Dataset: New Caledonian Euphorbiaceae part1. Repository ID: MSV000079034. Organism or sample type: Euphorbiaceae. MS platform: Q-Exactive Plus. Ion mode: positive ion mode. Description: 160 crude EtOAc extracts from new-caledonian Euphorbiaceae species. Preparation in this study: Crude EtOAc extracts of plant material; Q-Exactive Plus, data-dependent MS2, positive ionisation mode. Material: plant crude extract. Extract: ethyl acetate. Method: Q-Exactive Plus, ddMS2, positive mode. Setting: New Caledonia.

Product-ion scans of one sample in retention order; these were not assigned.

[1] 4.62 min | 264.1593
57.0706 156
93.0341 40
95.0495 221
111.0442 113
123.0441 987
124.0476 33
149.0231 247
166.0497 999
167.0534 32
264.1592 132

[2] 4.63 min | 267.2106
69.0703 66
81.0702 113
83.0858 37
93.0703 40
95.0860 116
107.0855 88
109.1014 114
119.0855 97
123.1167 261
131.0855 999
143.0855 67
145.1010 115
157.1010 108
159.1167 110
169.1009 113
171.1164 109
183.1170 165
185.1318 35
197.1322 208
211.1478 172
225.1630 100
267.2105 432

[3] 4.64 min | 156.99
72.9377 37
74.9380 302
78.9975 42
92.9484 114
97.0079 93
106.9922 205
113.9637 32
115.9642 999
125.0025 278
126.9554 33
133.9746 208

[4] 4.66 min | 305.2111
69.0704 387
81.0703 424
95.0858 511
105.0702 344
107.0857 525
119.0855 620
121.1012 342
131.0854 366
135.1169 416
145.1011 730
147.1166 346
159.1160 329
171.1166 478
173.0964 567
173.1324 823
185.1319 370
187.1479 999
188.1559 584
215.1434 382
241.1948 905
243.2104 328
305.2096 355

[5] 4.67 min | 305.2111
69.0704 368
81.0703 354
95.0858 473
105.0702 383
107.0858 506
119.0856 599
121.1013 354
131.0855 451
133.1013 411
135.1168 442
145.1010 803
147.1169 325
159.1167 385
161.1326 367
171.1166 555
173.0961 634
173.1323 999
185.1324 417
187.1480 848
188.1552 662
215.1435 376
241.1945 703

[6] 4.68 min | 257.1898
69.0703 143
81.0703 178
93.0702 199
95.0857 210
107.0857 97
109.1012 218
119.0856 215
121.1012 999
131.0852 287
133.1008 183
135.0802 192
143.0854 277
145.1010 385
157.1016 390
159.1167 360
171.1168 283
173.1324 255
183.1168 222
197.1323 229
199.1478 434
239.1793 245
257.1901 601

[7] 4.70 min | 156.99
72.9376 33
74.9381 315
78.9975 41
92.9485 99
97.0079 91
106.9922 211
110.0716 31
115.9642 999
125.0026 279
126.9553 38
133.9746 202

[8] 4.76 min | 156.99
74.9380 279
92.9484 108
97.0079 83
106.9921 198
113.9638 30
115.9641 999
125.0025 245
126.9555 32
133.9745 190

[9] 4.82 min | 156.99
74.9381 324
78.9975 38
92.9484 106
97.0079 79
106.9922 199
110.0714 34
115.9642 999
125.0026 268
126.9555 35
133.9746 216

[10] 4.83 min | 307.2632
69.0705 207
81.0704 571
83.0860 132
93.0703 251
95.0859 999
97.0650 129
97.1017 176
107.0858 402
109.1014 801
119.0859 169
121.1014 346
123.1170 399
133.1012 152
135.1170 338
137.1327 165
147.1168 208
149.1325 469
151.1481 135
161.1326 171
163.1483 146
203.1794 335
205.1951 254

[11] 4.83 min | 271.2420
69.0705 226
81.0704 235
95.0859 349
107.0859 227
109.1015 312
119.0857 234
121.1013 243
123.1170 216
133.1012 184
135.1167 202
145.1011 349
147.1168 234
149.1324 231
159.1168 474
161.1325 269
173.1325 642
175.1481 257
187.1481 766
189.1636 243
201.1638 513
215.1795 465
271.2419 999

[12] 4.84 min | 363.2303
57.0709 506
84.8649 480
89.0602 794
107.0856 734
145.0159 999
152.8811 543
166.9999 791
183.0327 644
193.0523 904
229.0733 623
331.0304 460

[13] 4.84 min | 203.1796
55.0549 91
57.0706 57
69.0705 97
81.0704 259
83.0860 74
91.0546 86
93.0703 103
95.0859 421
105.0702 410
107.0859 280
109.1015 318
119.0857 621
121.1014 226
123.1172 68
133.1012 851
134.1045 58
135.1168 62
147.1168 917
148.1199 65
161.1325 264
175.1481 169
203.1795 999

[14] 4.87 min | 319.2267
65.8814 218
81.0703 136
89.0601 114
107.0856 269
119.0857 296
131.0855 105
133.1013 467
135.1165 127
145.1013 260
147.0804 131
159.1169 330
171.1170 196
185.1327 124
187.1117 999
199.1119 117
205.1230 267
213.1273 113
215.1793 104
255.2109 512
265.1953 98
283.2054 466
301.2162 812

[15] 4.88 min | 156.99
72.9376 32
74.9381 313
78.9976 37
92.9485 108
97.0079 91
106.9922 196
115.9643 999
125.0026 243
126.9555 31
133.9747 207

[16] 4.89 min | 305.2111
69.0704 480
81.0704 375
95.0859 816
105.0700 468
107.0857 561
109.1013 478
119.0856 566
121.1012 542
131.0854 414
133.1011 439
145.1011 783
147.1166 378
159.1166 379
161.1323 457
171.1165 489
173.0962 700
173.1325 999
185.1324 397
187.1481 700
188.1552 479
215.1426 401
241.1948 861

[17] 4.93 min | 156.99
74.9380 297
78.9974 31
92.9484 95
97.0079 69
106.9922 156
110.0714 32
115.9642 999
125.0025 209
133.9746 195

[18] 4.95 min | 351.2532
67.0548 318
79.0547 334
81.0703 614
91.0546 267
93.0702 731
95.0858 505
105.0701 631
107.0857 610
109.1013 251
119.0856 648
121.1013 546
131.0854 241
133.1011 715
135.1167 654
145.1011 364
147.1167 942
149.1324 395
159.1167 336
161.1325 522
171.1167 221
185.1323 217
259.2055 999

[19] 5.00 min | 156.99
74.9381 306
78.9975 30
92.9485 109
97.0080 67
106.9922 181
115.9642 999
125.0026 211
133.9746 204

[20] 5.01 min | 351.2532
67.0547 365
79.0546 379
81.0703 410
91.0546 236
93.0702 772
95.0860 427
105.0701 502
107.0858 543
119.0855 568
121.1014 519
131.0853 233
133.1011 708
135.1168 533
145.1011 293
147.1167 822
149.1324 313
159.1169 260
161.1324 519
171.1171 242
185.1322 213
241.1950 202
259.2053 999

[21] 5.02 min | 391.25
57.0706 135
71.0861 137
115.0368 51
149.0231 999

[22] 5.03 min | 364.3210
86.0606 30
88.0762 96
91.0545 999
102.0917 49
118.0864 48
242.2472 113
254.2479 35
256.2631 535
272.2580 362
364.3207 265

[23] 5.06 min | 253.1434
135.0804 40
151.0752 48
152.0833 62
165.0909 590
178.0623 147
179.1065 38
182.0936 107
183.1015 52
192.0778 113
192.1143 31
193.0858 279
204.1145 115
205.0858 66
207.1378 315
220.1092 999
221.1124 68
235.1326 311

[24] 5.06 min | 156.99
74.9381 318
78.9975 31
92.9485 107
97.0080 67
106.9922 163
115.9642 999
125.0026 228
133.9746 203

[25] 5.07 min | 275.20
55.0548 164
67.0547 188
69.0704 164
79.0546 162
81.0705 296
83.0858 128
91.0546 495
93.0702 207
95.0858 251
105.0701 856
107.0857 179
109.1013 113
119.0856 780
121.1013 124
131.0856 230
133.1012 999
135.1169 114
145.1010 246
147.1168 740
159.1169 287
161.1326 191
275.2004 779

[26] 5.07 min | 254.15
135.0802 47
151.0753 49
152.0832 69
165.0909 680
166.0943 137
178.0624 133
179.1063 51
182.0936 128
183.1007 72
192.0780 122
193.0858 289
194.0891 67
204.1146 118
205.0860 108
205.1170 32
206.0911 31
207.1379 339
208.1414 93
220.1093 999
221.1127 272
235.1328 277
236.1364 112

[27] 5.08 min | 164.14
72.9376 185
90.9481 85
107.0857 25
113.9638 774
131.9742 178
164.1432 999

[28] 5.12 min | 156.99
74.9380 312
92.9484 106
97.0079 62
106.9921 161
115.9642 999
125.0025 194
133.9745 191

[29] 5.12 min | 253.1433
81.0702 41
95.0858 46
135.1169 38
151.0752 40
152.0821 47
155.9745 69
165.0909 579
178.0622 133
182.0932 135
183.1010 35
192.0775 85
193.0856 268
204.1135 44
205.0854 44
207.1368 339
220.1091 999
230.8900 50
235.1329 394
253.1415 38

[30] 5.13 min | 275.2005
55.0549 162
67.0548 285
69.0704 281
79.0548 182
81.0704 394
83.0860 181
91.0546 463
93.0702 347
95.0858 300
105.0702 696
107.0858 328
109.0650 170
109.1016 161
117.0701 178
119.0857 564
121.1012 208
131.0854 246
133.1011 740
145.1011 354
147.1167 757
159.1168 304
275.2002 999

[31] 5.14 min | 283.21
69.0705 582
81.0702 519
83.0860 488
93.0703 575
95.0858 563
107.0859 811
109.1013 454
119.0856 924
121.1009 647
133.1013 693
135.1166 735
145.1014 999
147.0799 822
157.1009 535
159.1164 499
171.1166 522
187.1480 466
209.1322 482
213.1271 460
231.8995 706
236.8788 466
265.1946 630

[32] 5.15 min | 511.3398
144.1058 13
173.0576 18
207.8950 14
233.1514 19
243.1355 32
300.1702 87
301.1769 247
316.1642 28
337.3192 16
340.0745 14
434.7191 15
467.3402 17
483.3454 54
511.3392 999

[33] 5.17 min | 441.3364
57.0705 136
69.0702 162
81.0703 684
83.0857 147
85.0651 148
95.0858 999
107.0854 78
109.1013 421
119.0857 74
121.1012 197
123.1170 479
135.1166 174
137.1323 873
149.1322 185
177.1276 66
199.1479 76
201.1276 77
215.1430 189
223.1325 72
225.1636 75
227.1795 141
243.1741 66

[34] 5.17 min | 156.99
74.9380 326
92.9484 108
97.0079 64
106.9922 146
115.9642 999
125.0025 199
133.9746 193

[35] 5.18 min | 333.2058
69.0704 39
81.0704 126
93.0700 162
95.0857 196
107.0858 273
109.1012 200
121.1011 33
123.1169 201
133.0646 107
133.1012 105
135.0805 149
135.1167 999
147.0801 102
147.1173 33
159.0806 111
161.0965 31
173.0965 37
179.0702 166
193.0860 101
213.1268 31
333.2032 40

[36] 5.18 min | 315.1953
77.9465 38
81.0699 53
93.0699 85
95.0860 197
107.0858 341
109.1008 93
119.0855 77
121.1012 89
123.1169 207
133.0646 221
133.1011 231
135.1166 999
147.0800 97
171.1176 54
173.0961 85
185.1323 49
193.0852 66
205.0862 45
213.0917 55
241.1935 63
269.1886 76
315.1938 209

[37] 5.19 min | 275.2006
55.0549 371
67.0548 282
69.0702 219
79.0548 282
81.0702 412
83.0861 92
91.0545 480
93.0702 376
95.0859 240
105.0700 737
107.0857 382
109.1013 227
119.0855 804
121.1012 262
131.0859 291
133.1011 999
135.1166 117
145.1013 328
147.1164 722
159.1170 277
161.1325 248
275.1998 775

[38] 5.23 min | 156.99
74.9380 315
92.9484 100
97.0079 55
106.9922 122
115.9642 999
125.0025 162
133.9746 208

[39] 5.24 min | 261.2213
67.0546 283
79.0547 424
81.0703 583
93.0703 844
95.0859 525
107.0858 756
109.1014 447
119.0855 318
121.1013 999
131.0855 207
133.1009 348
135.1169 682
145.1010 277
147.1165 392
149.1323 499
159.1167 266
161.1322 311
163.1477 377
173.1321 258
187.1479 281
243.2103 626
261.2208 540

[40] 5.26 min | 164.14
72.9376 186
90.9480 88
113.9638 705
131.9742 167
164.1431 999

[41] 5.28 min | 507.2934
135.1161 29
155.0329 48
232.2483 38
255.7874 37
315.0133 36
321.1670 304
375.2495 60
507.2932 999

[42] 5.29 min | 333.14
131.0003 376
140.9846 234
143.0002 240
155.0000 214
157.0157 196
167.0001 212
169.0157 399
170.9946 271
174.9900 795
177.0213 265
181.0156 215
183.0311 227
185.0107 503
189.0056 999
191.0367 232
199.0264 320
201.0054 201
203.0211 283
209.0105 181
215.0204 266
223.0266 196
315.1631 766

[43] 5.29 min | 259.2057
81.0704 155
91.0545 157
93.0703 151
95.0859 175
105.0702 479
117.0700 372
119.0857 462
129.0703 173
131.0855 405
133.1013 639
143.0855 288
145.1012 445
147.1168 551
157.1012 222
159.1168 999
161.1324 258
171.1167 304
173.1324 695
185.1324 452
199.1480 270
241.1946 209
259.2054 466

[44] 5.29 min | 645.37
170.9953 176
174.9899 557
177.0204 179
185.0107 392
189.0056 999
191.0365 181
199.0264 401
201.0055 214
203.0211 410
205.0522 165
211.0264 196
215.0213 288
223.0258 187
225.0420 183
237.0418 167
263.0581 198
277.0724 178
329.1209 179
330.1230 185
331.1328 176
332.1402 217
333.1359 556

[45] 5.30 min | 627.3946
189.0052 36
315.1628 708
316.1670 59
333.1737 999
334.1763 67
351.1842 187
356.1904 31

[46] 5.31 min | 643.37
93.0703 33
281.0992 87
283.1143 86
329.1194 742
330.1396 255
331.1349 999
332.1368 107

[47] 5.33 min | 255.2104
81.0704 118
93.0702 94
95.0859 153
105.0702 118
107.0859 123
109.1014 155
119.0856 218
121.1014 93
133.1012 198
143.0855 101
145.1011 147
147.1168 220
157.1011 162
159.1167 221
161.1322 124
171.1167 258
173.1324 102
185.1324 432
199.1481 436
213.1635 155
227.1795 101
255.2105 999

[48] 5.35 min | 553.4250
67.0548 559
69.0704 439
81.0704 883
93.0703 411
95.0859 999
105.0702 407
107.0859 573
109.1013 529
119.0856 480
121.1012 490
131.0855 405
133.1012 533
143.0855 361
145.1011 592
147.1169 383
157.1010 457
159.1167 553
171.1167 616
173.1323 406
185.1323 504
199.1485 435
553.4250 406

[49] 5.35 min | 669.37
170.9949 213
174.9899 619
177.0205 211
185.0107 524
189.0055 999
191.0364 229
199.0263 454
201.0052 206
203.0211 470
205.0524 245
211.0260 312
215.0207 316
223.0261 209
225.0418 218
233.0832 203
249.0418 192
263.0573 298
265.0731 206
277.0736 281
331.1305 184
332.1387 260
333.1358 968

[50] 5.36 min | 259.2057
81.0704 205
93.0704 192
95.0859 204
105.0702 502
117.0701 395
119.0857 615
121.0650 209
129.0700 197
131.0856 429
133.1013 581
143.0856 324
145.1012 628
147.1168 498
157.1013 280
159.1168 999
161.1324 223
171.1169 344
173.1326 712
185.1325 455
199.1482 290
241.1954 213
259.2056 573

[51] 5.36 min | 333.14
131.0004 351
140.9847 254
143.0004 296
155.0002 224
157.0158 176
167.0004 218
169.0158 330
170.9951 199
174.9900 809
177.0211 334
181.0161 248
183.0313 200
185.0108 532
189.0057 999
191.0365 229
197.0105 179
199.0264 302
201.0057 253
203.0213 357
209.0110 185
215.0215 168
315.1632 572

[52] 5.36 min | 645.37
170.9955 92
174.9900 461
183.0320 95
185.0110 433
189.0057 999
199.0264 449
201.0057 103
203.0213 441
205.0526 165
209.0105 100
211.0263 211
215.0211 278
223.0258 191
225.0420 163
229.0367 89
233.0835 89
263.0584 194
277.0725 189
330.1236 174
331.1314 239
332.1379 167
333.1362 649

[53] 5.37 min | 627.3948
189.0058 31
315.1631 868
316.1672 53
333.1737 999
334.1776 74
351.1843 175
356.1893 38

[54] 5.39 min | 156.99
74.9380 324
92.9484 107
97.0079 51
106.9922 121
115.9642 999
125.0026 165
133.9746 198

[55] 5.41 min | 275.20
55.0549 166
67.0549 236
69.0704 251
79.0547 166
81.0705 380
91.0546 500
93.0703 263
95.0858 262
105.0701 976
107.0858 351
109.1016 134
119.0856 703
121.1014 201
131.0859 275
133.1011 999
145.1010 318
147.1167 774
157.1011 133
159.1164 234
161.1325 173
257.1902 81
275.2005 881

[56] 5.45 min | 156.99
74.9380 323
92.9484 102
97.0079 45
106.9921 100
115.9642 999
125.0025 134
133.9745 198

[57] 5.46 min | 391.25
57.0706 115
71.0861 107
149.0232 999
391.2451 208

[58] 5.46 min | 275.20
55.0549 196
67.0548 215
69.0704 168
79.0546 158
81.0703 361
83.0859 187
91.0545 507
93.0702 319
95.0858 315
105.0701 788
107.0857 306
109.1014 138
119.0856 739
121.1010 156
131.0856 268
133.1011 999
145.1011 278
147.1166 708
159.1166 274
161.1322 215
219.1741 287
275.2003 858

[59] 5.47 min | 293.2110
55.0548 154
57.0341 269
67.0549 235
69.0704 167
79.0546 181
81.0703 558
91.0547 205
93.0701 243
95.0858 326
105.0700 208
107.0858 273
109.0648 229
109.1015 160
119.0856 314
121.1013 235
131.0857 220
133.1011 285
135.1169 158
145.1008 184
219.1741 999
275.1996 190
293.2106 172

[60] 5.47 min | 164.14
72.9376 177
90.9480 78
100.0246 22
113.9638 708
115.9431 22
131.9742 179
164.1432 999

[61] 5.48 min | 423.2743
67.0548 716
69.0704 285
79.0547 620
81.0703 830
91.0547 206
93.0703 759
95.0859 999
97.0287 989
99.0442 219
105.0702 254
107.0858 692
109.1014 478
119.0855 400
121.1013 988
127.0387 289
131.0852 305
133.1009 418
135.1166 534
145.1009 349
147.1167 232
149.1324 269
159.1167 278

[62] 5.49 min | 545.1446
170.1907 67
284.7174 69
399.0812 65
414.0753 92
427.0791 309
428.0886 77
429.0947 237
441.0985 65
444.0825 93
445.0913 363
456.0810 139
459.1078 999
460.1129 106
470.0990 130
471.1080 509
472.0777 85
487.1035 613
488.1093 78
508.6107 76

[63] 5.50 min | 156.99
74.9380 312
92.9484 103
97.0079 41
106.9921 91
115.9641 999
125.0024 130
133.9745 202
